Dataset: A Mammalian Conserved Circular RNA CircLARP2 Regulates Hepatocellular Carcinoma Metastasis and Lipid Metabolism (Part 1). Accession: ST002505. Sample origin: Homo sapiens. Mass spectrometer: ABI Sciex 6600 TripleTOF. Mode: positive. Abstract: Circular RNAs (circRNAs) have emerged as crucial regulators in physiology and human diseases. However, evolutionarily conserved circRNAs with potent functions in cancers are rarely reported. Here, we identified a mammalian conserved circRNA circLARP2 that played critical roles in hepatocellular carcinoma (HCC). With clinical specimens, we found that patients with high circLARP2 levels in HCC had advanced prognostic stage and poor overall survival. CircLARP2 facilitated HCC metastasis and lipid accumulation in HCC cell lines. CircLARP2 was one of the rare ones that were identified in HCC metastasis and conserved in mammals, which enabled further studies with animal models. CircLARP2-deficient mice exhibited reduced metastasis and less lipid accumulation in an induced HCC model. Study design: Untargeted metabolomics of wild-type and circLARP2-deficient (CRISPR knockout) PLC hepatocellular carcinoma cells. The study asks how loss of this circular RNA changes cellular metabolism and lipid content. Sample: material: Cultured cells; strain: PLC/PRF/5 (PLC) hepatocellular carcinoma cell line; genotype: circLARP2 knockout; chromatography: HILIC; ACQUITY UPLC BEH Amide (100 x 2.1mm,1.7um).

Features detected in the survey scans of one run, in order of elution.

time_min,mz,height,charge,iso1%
8.88,954.192,7.0e3,-,-
8.88,780.977,6.2e3,-,-
8.88,858.673,4.7e3,-,-
8.88,717.813,4.4e3,-,-
8.88,1073.473,4.1e3,-,-
8.88,662.678,2.1e3,-,-
8.89,715.649,4.7e3,-,-
8.89,1073.085,4.4e3,-,-
8.89,326.012,3.4e3,-,-
8.89,428.033,2.9e3,-,-
8.90,780.891,6.6e3,-,-
8.90,715.896,5.8e3,-,-
8.90,715.732,4.9e3,-,-
8.90,660.672,3.7e3,-,-
8.90,717.726,2.8e3,-,-
8.90,613.698,2.5e3,-,-
8.90,1076.097,2.3e3,-,-
8.90,661.057,2.2e3,-,-
8.91,954.085,5.5e3,-,-
8.91,953.970,5.4e3,-,-
8.91,660.749,4.9e3,-,-
8.91,176.120,4.8e3,-,-
8.91,401.139,4.2e3,1,35
8.91,660.991,2.5e3,-,-
8.91,715.811,5.5e3,-,-
8.91,389.119,5.0e3,-,-
8.91,781.073,4.3e3,-,-
8.91,258.108,4.1e3,-,-
8.91,371.654,3.1e3,-,-
8.91,340.029,2.8e3,-,-
8.91,582.205,2.8e3,1,43
8.91,660.978,2.4e3,-,-
8.91,118.086,2.3e3,-,-
8.91,250.092,1.4e4,-,-
8.91,359.187,9.7e3,-,-
8.91,715.825,5.0e3,-,-
8.91,858.791,4.9e3,-,-
8.91,782.980,4.1e3,-,-
8.91,157.062,3.9e3,-,-
8.91,309.163,2.1e3,-,-
